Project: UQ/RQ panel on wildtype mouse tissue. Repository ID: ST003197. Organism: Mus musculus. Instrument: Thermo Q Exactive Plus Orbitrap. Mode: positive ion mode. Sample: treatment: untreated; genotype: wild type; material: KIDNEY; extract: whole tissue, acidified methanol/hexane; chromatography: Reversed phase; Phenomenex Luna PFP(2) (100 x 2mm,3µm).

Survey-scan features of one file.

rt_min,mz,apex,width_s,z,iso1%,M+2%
4.09,611.174,3.1e4,2,-,-,-
4.09,612.177,2.4e4,3,-,-,-
4.09,864.520,2.2e4,6,-,-,-
4.10,665.460,6.3e4,12,-,-,-
4.10,810.504,6.0e4,7,1,53,-
4.10,660.490,4.5e4,15,-,-,-
4.10,818.471,3.4e4,5,-,-,-
4.10,854.591,2.2e4,7,-,-,-
4.10,737.519,2.2e4,5,-,-,-
4.11,696.502,4.0e4,11,-,-,-
4.11,644.601,3.3e4,2,-,-,-
4.11,710.505,2.4e4,4,-,-,-
4.11,668.546,2.3e4,6,-,-,-
4.11,605.403,2.2e4,10,-,-,-
4.12,960.704,6.1e4,4,1,44,-
4.12,628.592,4.0e4,2,-,-,-
4.12,778.215,3.2e4,2,-,-,-
4.12,942.687,2.7e4,7,-,-,-
4.12,804.608,2.7e4,4,-,-,-
4.12,694.533,2.5e4,6,-,-,-
4.12,607.481,2.0e4,7,-,-,-
4.12,943.707,2.0e4,4,-,-,-
4.12,648.389,1.7e4,3,-,-,-
4.13,614.483,6.7e4,15,-,-,-
4.13,645.508,3.8e4,20,-,-,-
4.13,908.536,2.2e4,5,-,-,-
4.13,874.783,1.8e4,4,-,-,-
4.14,878.505,5.8e4,11,-,-,-
4.14,907.554,4.2e4,9,-,-,-
4.14,699.514,2.7e4,9,-,-,-
4.14,605.470,1.9e4,9,-,-,-
4.14,646.491,1.7e4,6,-,-,-
4.15,665.003,4.7e4,7,-,-,-
4.15,616.467,4.3e4,34,-,-,-
4.15,687.548,3.9e4,14,-,-,-
4.15,674.504,3.3e4,13,-,-,-
4.15,638.656,2.5e4,9,1,53,-
4.15,890.646,1.8e4,10,-,-,-
4.16,878.499,5.3e4,11,-,-,-
4.16,698.527,4.8e4,5,-,-,-
4.16,772.598,3.5e4,5,-,-,-
4.16,733.567,3.0e4,10,-,-,-
4.16,854.574,2.6e4,9,-,-,-
4.16,848.626,2.0e4,13,-,-,-
4.16,910.700,1.9e4,5,-,-,-
4.17,952.723,4.2e4,7,1,75,-
4.17,626.488,3.9e4,8,-,-,-
4.17,864.663,2.9e4,5,-,-,-
4.17,697.508,2.5e4,9,-,-,-
4.17,858.510,2.4e4,7,-,-,-
4.17,625.474,1.9e4,2,-,-,-
4.17,641.470,1.8e4,9,-,-,-
4.18,694.020,5.8e4,7,1,18,-
4.18,670.520,4.3e4,17,-,-,-
4.18,966.692,4.1e4,6,1,73,-
4.18,750.543,3.4e4,9,-,-,-
4.18,936.555,3.3e4,6,-,-,-
4.18,830.630,3.1e4,9,-,-,-
4.18,795.442,3.1e4,8,-,-,-
4.18,696.519,3.0e4,5,-,-,-
4.18,686.400,2.8e4,9,-,-,-
4.18,682.499,2.3e4,7,-,-,-
4.18,943.691,2.1e4,4,-,-,-
4.18,803.589,2.1e4,11,-,-,-
4.18,868.143,2.0e4,12,-,-,-
4.18,914.652,1.9e4,6,-,-,-
4.18,973.740,1.9e4,4,-,-,-
4.19,606.471,6.3e4,11,2,56,-
4.19,751.570,6.0e4,8,-,-,-
4.19,723.046,5.1e4,12,-,-,-
4.19,635.989,4.4e4,12,-,-,-
4.19,617.468,3.2e4,12,-,-,-
4.19,800.596,3.1e4,10,-,-,-
4.19,920.712,3.0e4,11,-,-,-
4.19,608.475,2.8e4,12,1,62,-
4.19,925.667,2.3e4,4,-,-,-
4.19,627.481,2.1e4,10,-,-,-
4.20,765.557,5.3e4,6,-,-,-
4.20,728.584,5.0e4,12,-,-,-
4.20,781.090,4.1e4,12,-,-,-
4.20,610.502,4.0e4,12,-,-,-
4.20,731.548,3.8e4,6,-,-,-
4.20,615.478,3.7e4,13,-,-,-
4.20,852.633,3.5e4,6,-,-,-
4.20,839.127,3.3e4,10,-,-,-
4.20,926.678,3.1e4,8,-,-,-
4.20,812.515,2.5e4,11,1,66,-
4.20,825.655,2.1e4,3,-,-,-
4.20,905.671,2.0e4,6,-,-,-
4.20,863.625,1.9e4,3,-,-,-
4.20,889.643,1.8e4,9,-,-,-
4.21,707.531,5.2e4,13,-,-,-
4.21,640.546,4.7e4,19,-,-,-
4.21,701.543,4.4e4,13,-,-,-
4.21,649.499,3.9e4,12,-,-,-
4.21,704.517,3.0e4,15,-,-,-
4.21,990.738,2.4e4,4,-,-,-
4.21,708.029,2.0e4,10,-,-,-
4.21,913.703,1.9e4,6,-,-,-
4.21,932.663,1.8e4,8,-,-,-
4.22,880.645,4.8e4,9,1,67,-
4.22,694.031,4.2e4,4,-,-,-
4.22,787.596,3.4e4,16,-,-,-
4.22,974.727,2.8e4,7,-,-,-
4.22,802.594,2.6e4,4,-,-,-
4.22,655.496,2.6e4,14,-,-,-
4.22,611.355,2.4e4,30,-,-,-
4.23,729.419,6.5e4,28,-,-,-
4.23,838.635,5.7e4,13,-,-,-
4.23,684.560,4.8e4,9,-,-,-
4.23,879.285,4.5e4,7,1,36,-
4.23,698.538,4.1e4,7,-,-,-
4.23,773.430,3.8e4,18,-,-,-
4.23,785.581,3.3e4,4,-,-,-
4.23,918.695,2.5e4,6,-,-,-
4.23,762.582,2.5e4,6,-,-,-
4.23,854.242,2.3e4,2,-,-,-
4.23,605.405,2.3e4,8,-,-,-
4.23,862.625,1.8e4,5,-,-,-
4.23,653.563,1.8e4,7,-,-,-
4.24,780.597,6.3e4,2,-,-,-
4.24,794.086,5.7e4,12,1,34,-
4.24,607.387,5.3e4,3,1,25,-
4.24,601.477,4.5e4,16,-,-,-
4.24,852.626,4.2e4,9,-,-,-
4.24,910.689,3.7e4,7,-,-,-
4.24,956.731,3.6e4,19,-,-,-
4.24,922.749,3.3e4,6,-,-,-
4.24,733.557,3.3e4,8,-,-,-
4.24,757.582,3.0e4,7,-,-,-
4.24,625.392,2.9e4,23,-,-,-
4.24,743.559,2.8e4,22,-,-,-
4.24,834.601,2.7e4,4,-,-,-
4.24,820.621,2.7e4,2,-,-,-
4.24,791.543,2.6e4,5,-,-,-
4.24,655.381,2.5e4,14,-,-,-
4.24,904.690,2.4e4,7,-,-,-
4.24,679.006,2.2e4,11,-,-,-
4.25,796.646,4.6e4,8,-,-,-
4.25,647.440,2.9e4,4,-,-,-
4.25,669.512,2.6e4,6,-,-,-
4.25,848.648,2.4e4,9,-,-,-
4.25,790.616,2.3e4,3,-,-,-
4.25,737.050,2.2e4,9,-,-,-
4.25,631.552,2.1e4,5,-,-,-
4.25,865.670,2.0e4,7,-,-,-
4.25,930.668,1.9e4,6,-,-,-
4.26,851.624,5.0e4,8,2,62,-
4.26,884.680,4.1e4,10,1,71,-
4.26,773.601,3.6e4,7,-,-,-
4.26,881.296,3.5e4,10,-,-,-
4.26,703.555,3.3e4,7,-,-,-
4.26,721.567,3.0e4,4,-,-,-
4.26,769.565,3.0e4,15,-,-,-
4.26,831.614,2.7e4,10,-,-,-
4.26,907.690,2.7e4,4,-,-,-
4.26,860.654,2.6e4,15,-,-,-
4.26,741.567,2.4e4,7,-,-,-
4.26,933.713,2.2e4,3,-,-,-
4.26,927.679,2.1e4,8,-,-,-
4.26,849.635,1.9e4,8,-,-,-
4.26,903.643,1.7e4,5,-,-,-
4.27,604.452,5.2e4,7,-,-,-
4.27,881.654,4.3e4,4,1,74,-
4.27,652.552,4.3e4,12,-,-,-
4.27,659.520,3.7e4,15,-,-,-
4.27,846.630,3.1e4,10,-,-,-
4.27,958.733,2.7e4,6,-,-,-
4.27,680.578,2.6e4,4,-,-,-
4.27,604.970,2.1e4,13,-,-,-
4.27,991.686,2.0e4,4,-,-,-
4.27,641.528,1.9e4,6,-,-,-
4.27,639.566,1.9e4,7,-,-,-
4.28,866.670,6.2e4,10,-,-,-
4.28,867.681,6.0e4,17,-,-,-
4.28,772.615,5.1e4,5,-,-,-
4.28,683.525,3.7e4,8,-,-,-
4.28,771.615,3.4e4,5,-,-,-
4.28,635.452,3.2e4,10,-,-,-
4.28,797.644,2.8e4,7,-,-,-
4.28,804.619,2.6e4,8,-,-,-
4.28,858.656,2.3e4,6,-,-,-
4.28,983.571,2.3e4,3,-,-,-
4.28,937.743,2.2e4,6,-,-,-
4.28,722.034,1.7e4,9,-,-,-
4.29,656.622,6.1e4,4,1,38,-
4.29,866.681,5.3e4,10,-,-,-
4.29,622.548,3.5e4,9,-,-,-
4.29,839.640,3.4e4,10,-,-,-
4.29,624.558,3.2e4,5,-,-,-
4.29,746.560,3.0e4,7,-,-,-
4.29,798.651,2.9e4,7,-,-,-
4.29,604.535,2.6e4,7,-,-,-
4.29,930.683,1.8e4,6,-,-,-
4.29,955.711,1.8e4,4,-,-,-
4.30,988.733,6.8e4,10,1,72,-
4.30,663.013,4.5e4,10,-,-,-
4.30,897.732,3.8e4,7,-,-,-
4.30,882.672,3.1e4,6,-,-,-
4.30,675.514,3.1e4,14,-,-,-
4.30,741.556,2.9e4,10,-,-,-
4.30,800.611,2.9e4,4,-,-,-
4.30,712.566,2.8e4,6,-,-,-
4.30,856.674,2.4e4,7,-,-,-
4.30,886.652,2.0e4,4,-,-,-
4.31,665.458,6.2e4,14,-,-,-
4.31,780.627,3.7e4,4,-,-,-
4.31,618.478,3.3e4,12,-,-,-
4.31,731.581,2.9e4,3,-,-,-
4.31,654.579,2.9e4,4,-,-,-
4.31,710.497,2.5e4,4,-,-,-
4.32,909.690,6.0e4,6,-,-,-
4.32,946.722,3.9e4,12,-,-,-
4.32,815.582,3.5e4,8,-,-,-
4.32,883.678,3.3e4,9,-,-,-
4.32,747.545,3.3e4,6,-,-,-
4.32,692.541,3.0e4,6,-,-,-
4.32,650.560,2.8e4,4,-,-,-
4.32,969.724,2.7e4,6,-,-,-
4.32,857.670,2.6e4,7,-,-,-
4.32,649.542,2.4e4,6,-,-,-
4.32,887.665,2.2e4,7,-,-,-
4.32,886.679,2.2e4,6,-,-,-
4.32,928.728,2.2e4,4,-,-,-
4.32,693.473,2.0e4,7,-,-,-
4.32,889.639,1.8e4,4,-,-,-
4.32,649.433,1.8e4,7,-,-,-
4.33,785.588,3.4e4,7,-,-,-
4.33,885.700,3.2e4,9,-,-,-
4.33,846.618,3.2e4,4,-,-,-
4.33,761.576,3.2e4,7,-,-,-
4.33,629.506,3.1e4,10,-,-,-
4.33,755.565,3.0e4,18,-,-,-
4.33,729.558,3.0e4,4,-,-,-
4.33,939.726,2.7e4,9,-,-,-
4.33,632.648,2.6e4,10,-,-,-
4.33,790.653,2.5e4,5,-,-,-
4.33,630.504,2.4e4,10,-,-,-
4.33,931.686,2.3e4,7,-,-,-
4.33,957.734,2.3e4,7,-,-,-
4.33,651.571,1.7e4,12,-,-,-
4.34,642.214,5.7e4,2,-,-,-
4.34,809.662,5.3e4,5,-,-,-
4.34,828.680,5.3e4,3,-,-,-
4.34,922.737,4.5e4,5,-,-,-
4.34,923.762,4.1e4,5,-,-,-
4.34,892.689,4.0e4,5,-,-,-
4.34,643.212,3.9e4,3,-,-,-
4.34,913.732,3.4e4,10,1,48,-
4.34,644.211,3.0e4,2,-,-,-
4.34,790.539,2.6e4,4,-,-,-
4.34,916.673,2.6e4,9,-,-,-
4.34,751.057,2.1e4,9,-,-,-
4.34,976.726,2.0e4,11,-,-,-
4.34,600.608,1.9e4,16,-,-,-
4.34,739.512,1.8e4,9,-,-,-
4.36,804.639,6.0e4,2,-,-,-
4.36,954.731,5.0e4,10,1,82,-
4.36,630.620,4.2e4,15,-,-,-
4.36,782.217,4.0e4,2,-,-,-
4.36,742.575,3.7e4,13,-,-,-
4.36,801.588,3.2e4,10,-,-,-
4.36,907.688,3.1e4,4,-,-,-
4.36,968.727,3.0e4,6,-,-,-
4.36,996.737,2.9e4,9,-,-,-
4.36,904.633,2.8e4,4,-,-,-
4.37,803.674,3.7e4,4,-,-,-
4.37,814.640,3.3e4,7,-,-,-
4.37,932.682,2.2e4,9,-,-,-
4.37,606.531,1.9e4,5,-,-,-
4.38,752.528,3.4e4,4,-,-,-
4.38,786.601,3.0e4,5,-,-,-
4.38,687.564,2.8e4,7,-,-,-
4.38,866.156,2.2e4,6,-,-,-
4.38,620.527,2.0e4,11,-,-,-
4.38,627.499,1.9e4,4,-,-,-
4.39,638.570,6.5e4,17,1,43,-
4.39,685.549,4.2e4,11,-,-,-
4.39,883.697,4.1e4,10,-,-,-
4.39,689.520,3.8e4,13,-,-,-
4.39,774.588,3.8e4,10,-,-,-
4.39,837.135,3.1e4,6,-,-,-
4.39,843.617,3.1e4,5,-,-,-
4.39,964.728,3.0e4,7,-,-,-
4.39,682.607,2.8e4,6,-,-,-
4.39,905.641,2.4e4,11,-,-,-
4.39,670.631,1.9e4,6,-,-,-
4.39,859.685,1.7e4,6,-,-,-
4.40,694.604,5.1e4,14,-,-,-
4.40,815.609,5.1e4,4,1,69,-
4.40,771.614,4.0e4,6,-,-,-
4.40,941.723,3.9e4,10,-,-,-
4.40,852.691,3.9e4,6,1,53,-
4.40,730.564,3.8e4,3,-,-,-
4.40,742.582,3.7e4,6,-,-,-
4.40,757.604,3.7e4,7,-,-,-
4.40,699.557,3.6e4,8,-,-,-
4.40,937.730,3.3e4,12,-,-,-
4.40,712.579,3.2e4,2,-,-,-
4.40,833.681,2.9e4,6,-,-,-
4.40,605.528,2.8e4,10,-,-,-
4.40,811.669,2.6e4,6,-,-,-
4.40,730.422,2.2e4,22,1,44,-
4.41,922.722,6.5e4,5,-,-,-
4.41,897.739,5.8e4,9,-,-,-
4.41,894.175,5.4e4,6,1,24,-
4.41,780.649,4.4e4,4,-,-,-
4.41,826.673,3.9e4,12,-,-,-
4.41,686.398,3.6e4,12,-,-,-
4.41,770.618,3.5e4,7,-,-,-
4.41,936.728,3.4e4,12,-,-,-
4.41,708.622,3.2e4,3,-,-,-
4.41,731.591,3.1e4,6,-,-,-
4.41,923.197,3.0e4,5,-,-,-
4.41,743.580,2.9e4,7,-,-,-
4.41,676.530,2.9e4,9,2,57,-
4.41,927.731,2.6e4,6,1,91,-
4.41,650.574,2.6e4,6,-,-,-
4.41,963.716,2.5e4,6,-,-,-
4.41,931.693,2.4e4,4,-,-,-
4.41,878.722,2.2e4,4,-,-,-
4.41,876.654,2.2e4,16,-,-,-
4.41,723.627,2.1e4,11,-,-,-
4.41,950.755,2.1e4,9,-,-,-
4.41,637.565,2.0e4,9,-,-,-
4.41,740.630,2.0e4,7,-,-,-
4.41,861.617,2.0e4,13,-,-,-
4.41,984.735,2.0e4,6,-,-,-
4.41,811.549,1.8e4,8,-,-,-
4.41,735.518,1.8e4,4,-,-,-
4.41,667.605,1.7e4,8,-,-,-
4.41,767.531,1.7e4,6,-,-,-
4.42,643.526,4.9e4,9,-,-,-
4.42,703.574,4.9e4,7,-,-,-
4.42,666.613,4.2e4,8,-,-,-
4.42,796.665,4.2e4,7,-,-,-
4.42,736.633,4.2e4,7,-,-,-
4.42,659.533,4.0e4,4,-,-,-
4.42,884.695,3.9e4,7,-,-,-
4.42,642.520,3.7e4,4,-,-,-
4.42,882.696,3.6e4,5,-,-,-
4.42,785.576,3.2e4,5,-,-,-
4.42,606.550,2.7e4,5,-,-,-
4.42,754.653,2.5e4,4,-,-,-
4.42,873.643,2.5e4,2,-,-,-
4.42,902.673,2.0e4,9,-,-,-
4.42,987.729,1.8e4,9,-,-,-
4.42,724.513,1.7e4,6,-,-,-
4.43,614.488,4.0e4,6,-,-,-
4.43,870.716,2.9e4,9,-,-,-
4.43,961.717,1.9e4,7,-,-,-
4.44,647.416,4.2e4,4,-,-,-
4.44,795.624,3.2e4,3,-,-,-
4.45,694.461,4.5e4,2,-,-,-
4.45,752.510,3.0e4,3,-,-,-
4.45,669.526,2.1e4,12,-,-,-
4.45,699.410,2.0e4,10,-,-,-
4.46,685.390,6.4e4,3,-,-,-
4.46,635.462,2.2e4,4,-,-,-
4.46,981.717,2.1e4,16,-,-,-
4.46,655.018,1.8e4,6,-,-,-
4.47,621.444,2.9e4,4,-,-,-
4.48,608.570,5.8e4,7,-,-,-
4.48,694.619,5.2e4,5,1,51,-
4.48,621.544,2.4e4,7,-,-,-
4.49,864.701,6.6e4,6,-,-,-
4.49,652.583,6.3e4,7,-,-,-
4.49,716.231,5.8e4,2,-,-,-
4.49,722.630,4.8e4,9,-,-,-
4.49,682.625,4.8e4,14,-,-,-
4.49,678.595,4.8e4,16,1,65,-
4.49,764.661,4.0e4,8,-,-,-
4.49,737.641,3.2e4,7,-,-,-
4.49,626.592,3.0e4,4,-,-,-
4.49,704.502,2.5e4,4,-,-,-
4.49,781.666,2.5e4,7,-,-,-
4.49,623.588,2.5e4,8,-,-,-
4.49,667.619,1.7e4,5,-,-,-
4.50,738.639,6.1e4,16,-,-,-
4.50,780.677,5.5e4,6,-,-,-
4.50,775.577,5.1e4,4,-,-,-
4.50,930.700,5.1e4,7,-,-,-
4.50,732.539,4.7e4,9,-,-,-
4.50,637.580,4.5e4,7,-,-,-
4.50,736.650,4.4e4,3,-,-,-
4.50,875.619,4.2e4,4,-,-,-
4.50,607.572,4.2e4,12,-,-,-
4.50,951.743,4.0e4,7,-,-,-
4.50,710.533,3.9e4,3,-,-,-
4.50,751.657,3.7e4,4,-,-,-
4.50,748.552,3.1e4,6,-,-,-
4.51,783.659,6.6e4,2,-,-,-
4.51,912.732,6.5e4,15,-,-,-
4.51,605.543,6.5e4,4,-,-,-
4.51,884.688,6.2e4,4,-,-,-
4.51,879.759,6.2e4,6,-,-,-
4.51,873.766,6.2e4,4,-,-,-
4.51,940.696,6.2e4,2,-,-,-
4.51,892.695,6.1e4,2,-,-,-
4.51,629.553,6.1e4,4,-,-,-
